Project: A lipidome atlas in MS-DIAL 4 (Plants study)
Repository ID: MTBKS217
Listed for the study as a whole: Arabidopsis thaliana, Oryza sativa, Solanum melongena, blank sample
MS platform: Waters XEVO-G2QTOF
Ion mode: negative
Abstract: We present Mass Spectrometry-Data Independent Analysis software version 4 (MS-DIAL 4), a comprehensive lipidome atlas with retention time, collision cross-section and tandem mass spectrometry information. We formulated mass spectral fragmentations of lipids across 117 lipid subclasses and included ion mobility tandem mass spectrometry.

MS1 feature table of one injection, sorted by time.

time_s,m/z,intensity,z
553,127.052,3.8e2,-
553,937.550,2.7e2,-
553,696.475,5.0e2,-
553,148.050,3.1e2,-
553,122.035,2.6e2,-
554,148.053,2.7e2,-
554,255.823,2.8e2,-
554,221.844,3.0e2,-
555,693.449,6.2e2,-
555,231.932,5.9e2,-
555,245.944,3.5e2,-
555,110.040,3.1e2,-
555,150.068,2.7e2,-
555,697.482,4.0e2,-
555,134.037,3.9e2,-
555,672.470,4.6e2,-
555,938.525,2.9e2,-
555,162.894,2.7e2,-
555,136.053,3.9e2,-
555,322.719,2.7e2,-
556,146.965,3.7e2,-
556,139.006,3.2e2,-
556,142.881,5.0e2,-
556,937.534,2.8e2,-
556,221.842,2.5e2,-
556,106.041,4.4e2,-
557,156.979,3.0e2,-
558,938.536,2.4e2,-
558,195.810,2.6e2,-
558,322.717,4.3e2,-
558,257.821,3.9e2,-
558,187.939,3.2e2,-
558,125.040,2.9e2,-
558,101.936,2.8e2,-
558,110.035,2.5e2,-
559,231.934,4.5e2,-
559,127.049,4.4e2,-
559,255.825,3.8e2,-
560,146.965,4.2e2,-
560,146.962,3.9e2,-
560,669.447,6.8e2,-
561,124.051,6.6e2,-
561,691.429,3.7e2,-
561,112.987,2.5e2,-
561,162.897,3.0e2,-
561,673.488,3.3e2,-
562,159.891,2.9e2,-
562,130.043,2.9e2,-
562,696.468,5.4e2,-
562,142.886,3.6e2,-
562,320.721,2.7e2,-
562,245.946,4.1e2,-
563,139.010,2.6e2,-
563,670.457,4.9e2,-
563,187.944,4.5e2,-
563,672.473,4.4e2,-
563,188.883,2.5e2,-
564,320.714,2.6e2,-
564,142.882,3.0e2,-
564,134.039,2.9e2,-
564,121.041,2.5e2,-
564,697.473,4.6e2,-
564,257.819,3.4e2,-
565,101.933,4.6e2,-
565,141.064,3.6e2,-
565,758.442,2.6e2,-
565,144.878,3.8e2,-
565,694.436,2.6e2,-
566,231.931,4.9e2,-
566,150.065,3.0e2,-
566,245.949,2.6e2,-
567,255.826,2.7e2,-
567,136.053,5.3e2,-
567,127.051,3.1e2,-
567,673.480,2.8e2,-
567,112.999,2.7e2,-
568,693.450,6.3e2,-
568,696.471,2.6e2,-
568,257.817,4.7e2,-
568,672.460,3.2e2,-
569,123.056,4.1e2,-
569,146.966,3.5e2,-
569,317.828,3.9e2,-
569,125.036,3.5e2,-
569,137.023,3.4e2,-
569,156.981,3.1e2,-
569,159.977,4.8e2,-
569,134.032,3.7e2,-
569,219.846,3.2e2,-
569,137.039,3.1e2,-
570,697.478,4.5e2,-
570,195.812,3.6e2,-
570,142.879,3.8e2,-
570,148.046,2.9e2,-
570,245.947,3.1e2,-
570,136.051,2.9e2,-
571,106.037,5.2e2,-
571,144.922,4.6e2,-
571,162.893,2.9e2,-
571,255.821,4.4e2,-
571,148.050,2.9e2,-
572,197.809,3.8e2,-
572,142.883,3.1e2,-
572,670.448,2.9e2,-
572,102.933,2.8e2,-
572,699.477,2.6e2,-
572,322.713,2.7e2,-
572,951.528,2.7e2,-
573,101.934,4.0e2,-
573,137.010,3.0e2,-
573,168.986,2.8e2,-
573,162.843,2.8e2,-
573,124.048,2.6e2,-
573,669.451,7.0e2,-
573,146.966,3.7e2,-
573,937.532,2.5e2,-
574,124.053,4.7e2,-
574,696.475,4.4e2,-
574,195.812,2.4e2,-
575,672.478,4.0e2,-
575,219.846,2.5e2,-
575,670.451,4.1e2,-
575,134.033,3.2e2,-
575,729.428,2.7e2,-
576,136.057,4.5e2,-
576,125.036,2.7e2,-
576,322.717,2.7e2,-
576,257.824,3.1e2,-
576,130.991,2.9e2,-
577,146.967,4.7e2,-
577,134.038,4.0e2,-
577,696.463,3.5e2,-
578,137.035,2.7e2,-
578,116.024,2.6e2,-
578,144.881,5.7e2,-
578,187.940,4.0e2,-
579,255.822,3.7e2,-
579,245.947,3.2e2,-
579,107.022,2.7e2,-
579,124.053,3.7e2,-
579,148.051,3.5e2,-
579,219.848,3.2e2,-
579,110.036,3.2e2,-
580,144.923,3.4e2,-
580,670.461,2.7e2,-
580,226.897,2.4e2,-
580,672.459,5.1e2,-
581,322.719,2.5e2,-
581,187.941,6.1e2,-
581,123.059,3.0e2,-
581,197.812,2.8e2,-
581,112.984,2.5e2,-
581,110.033,2.5e2,-
581,245.950,2.4e2,-
582,693.452,7.0e2,-
582,150.068,2.9e2,-
582,672.473,3.8e2,-
582,255.825,3.6e2,-
582,320.717,3.0e2,-
583,127.047,3.7e2,-
583,258.903,2.5e2,-
583,148.054,3.7e2,-
584,159.977,4.9e2,-
584,200.858,3.4e2,-
584,322.711,2.6e2,-
584,937.523,3.4e2,-
584,243.953,2.5e2,-
584,694.453,3.7e2,-
585,219.844,2.9e2,-
585,257.816,3.6e2,-
585,197.806,4.6e2,-
585,106.039,3.5e2,-
585,161.894,2.8e2,-
585,245.948,4.2e2,-
586,123.055,6.3e2,-
586,206.854,2.7e2,-
586,322.714,2.6e2,-
586,670.452,4.1e2,-
586,136.052,3.8e2,-
586,133.037,3.5e2,-
586,124.052,5.9e2,-
586,127.051,3.1e2,-
586,159.981,4.1e2,-
587,231.929,3.7e2,-
587,146.968,3.7e2,-
587,106.041,5.1e2,-
587,696.467,3.6e2,-
587,199.806,2.8e2,-
588,159.977,7.0e2,-
588,693.460,5.5e2,-
588,150.067,3.6e2,-
589,197.810,4.0e2,-
589,148.050,2.8e2,-
589,938.536,2.7e2,-
589,243.957,2.7e2,-
589,130.992,2.6e2,-
589,221.845,2.5e2,-
590,693.448,5.1e2,-
590,694.452,4.2e2,-
590,121.041,2.6e2,-
590,146.967,2.5e2,-
590,110.043,2.8e2,-
590,162.890,2.8e2,-
591,134.034,3.2e2,-
591,937.542,2.6e2,-
591,123.058,4.9e2,-
591,160.891,4.5e2,-
592,670.458,4.4e2,-
592,102.934,2.6e2,-
592,106.038,3.5e2,-
592,145.928,2.5e2,-
593,696.471,3.4e2,-
593,134.894,2.8e2,-
593,142.880,2.8e2,-
593,257.822,3.2e2,-
593,693.463,4.0e2,-
593,127.049,2.7e2,-
593,758.459,2.6e2,-
593,150.067,2.5e2,-
593,258.900,2.5e2,-
594,672.470,5.0e2,-
594,156.983,2.8e2,-
594,110.038,3.6e2,-
594,162.894,3.0e2,-
594,148.051,2.6e2,-
595,693.449,4.7e2,-
595,197.810,3.0e2,-
595,151.053,2.7e2,-
596,187.941,5.2e2,-
596,697.490,3.5e2,-
596,101.934,3.4e2,-
596,670.464,2.6e2,-
596,123.057,4.4e2,-
596,257.822,4.0e2,-
596,139.002,2.9e2,-
597,144.881,5.1e2,-
597,146.964,3.7e2,-
597,102.931,2.9e2,-
597,197.807,2.8e2,-
597,159.974,4.8e2,-
597,182.840,3.2e2,-
597,245.952,2.6e2,-
597,255.825,3.0e2,-
598,120.055,2.7e2,-
598,127.050,5.7e2,-
598,485.283,3.2e2,-
598,669.453,6.8e2,1
598,697.478,5.7e2,-
598,124.052,5.3e2,-
598,237.872,2.7e2,-
598,121.042,2.5e2,-
598,322.710,3.1e2,-
599,221.840,3.2e2,-
599,937.538,2.6e2,-
599,136.048,3.8e2,-
599,231.933,6.1e2,-
599,201.951,2.8e2,-
599,144.879,4.9e2,-
599,245.947,2.5e2,-
600,696.467,4.0e2,-
600,672.472,3.6e2,-
600,127.050,4.5e2,-
600,159.978,4.4e2,-
600,148.049,3.7e2,-
601,694.454,2.8e2,-
601,162.891,2.7e2,-
601,122.035,2.6e2,-
601,670.455,2.8e2,-
602,146.965,4.7e2,-
602,102.933,3.6e2,-
602,136.053,3.6e2,-
602,157.931,3.2e2,-
602,130.989,3.9e2,-
602,187.940,3.2e2,-
602,125.036,4.0e2,-
602,142.885,3.4e2,-
603,195.810,2.8e2,-
603,758.466,2.5e2,-
603,134.036,3.8e2,-
604,672.480,3.1e2,-
604,756.431,3.1e2,-
604,137.010,3.0e2,-
604,159.976,5.4e2,-
604,937.538,4.2e2,-
604,734.464,3.0e2,-
604,127.052,3.6e2,-
605,245.945,4.5e2,-
606,696.476,4.4e2,-
606,187.940,3.2e2,-
606,110.036,4.5e2,-
606,112.998,2.7e2,-
606,123.053,3.4e2,-
607,672.469,3.4e2,-
607,756.448,2.6e2,-
607,322.714,2.6e2,-
607,148.052,3.2e2,-
607,124.047,2.9e2,-
607,160.892,2.8e2,-
607,255.823,3.7e2,-
607,938.541,3.2e2,-
608,146.964,4.6e2,-
608,150.066,2.5e2,-
608,197.810,4.0e2,-
608,224.896,2.8e2,-
608,137.010,2.5e2,-
609,148.052,3.0e2,-
609,142.883,4.6e2,-
609,162.894,2.5e2,-
609,245.949,3.2e2,-
610,121.044,2.9e2,-
610,195.808,2.8e2,-
611,697.490,4.2e2,-
611,144.922,2.6e2,-
612,231.928,3.3e2,-
612,731.433,3.1e2,-
612,110.037,2.6e2,-
613,112.999,2.5e2,-
614,124.051,6.1e2,-
614,137.033,2.8e2,-
614,255.825,3.4e2,-
614,695.474,6.1e2,-
614,102.931,2.5e2,-
615,670.450,3.3e2,-
615,159.972,3.0e2,-
615,110.032,2.6e2,-
615,485.289,2.8e2,-
615,160.891,2.5e2,-
616,696.474,3.6e2,-
616,937.529,3.5e2,-
616,136.051,3.4e2,-
616,257.821,3.0e2,-
616,672.465,3.6e2,-
617,106.036,4.4e2,-
617,231.935,4.2e2,-
617,182.837,2.8e2,-
617,159.976,5.8e2,-
617,224.900,3.4e2,-
617,673.481,2.7e2,-
617,219.849,2.8e2,-
617,669.450,6.2e2,-
617,127.050,4.9e2,-
617,144.884,4.4e2,-
617,110.037,4.2e2,-
618,691.444,2.7e2,-
618,156.976,3.6e2,-
619,672.470,3.2e2,-
619,226.899,2.9e2,-
619,146.965,4.0e2,-
619,698.483,2.9e2,-
619,125.035,2.8e2,-
620,144.924,3.4e2,-
620,255.823,3.2e2,-
620,219.846,3.1e2,-
620,670.462,2.5e2,-
620,697.481,3.8e2,-
620,162.892,2.9e2,-
620,148.053,4.8e2,-
621,669.456,7.1e2,-
621,696.474,6.1e2,-
621,106.040,4.4e2,-
621,134.038,3.4e2,-
621,198.941,3.2e2,-
622,130.992,3.7e2,-
622,255.819,3.1e2,-
622,377.274,3.0e2,-
622,127.045,3.9e2,-
622,219.841,3.6e2,-
622,121.035,3.1e2,-
622,937.547,6.1e2,-
622,139.006,2.7e2,-
623,257.821,3.3e2,-
623,255.827,3.2e2,-
623,112.038,3.0e2,-
623,137.008,2.9e2,-
623,142.882,3.3e2,-
623,134.894,2.9e2,-
623,150.063,2.8e2,-
624,951.509,3.4e2,-
624,224.899,3.2e2,-
624,134.034,2.9e2,-
624,696.468,4.1e2,-
624,245.948,3.1e2,-
624,697.480,2.9e2,-
624,124.054,3.8e2,-
624,672.465,3.5e2,-
624,221.844,2.7e2,-
625,124.049,4.4e2,-
625,670.449,2.7e2,-
625,243.955,2.5e2,-
625,112.998,3.3e2,-
625,162.893,3.2e2,-
626,110.036,3.0e2,-
627,123.056,3.8e2,-
627,691.439,2.5e2,-
628,136.050,5.7e2,-
628,219.845,3.6e2,-
628,134.037,5.4e2,-
629,696.480,3.4e2,-
629,144.924,3.1e2,-
629,160.888,2.6e2,-
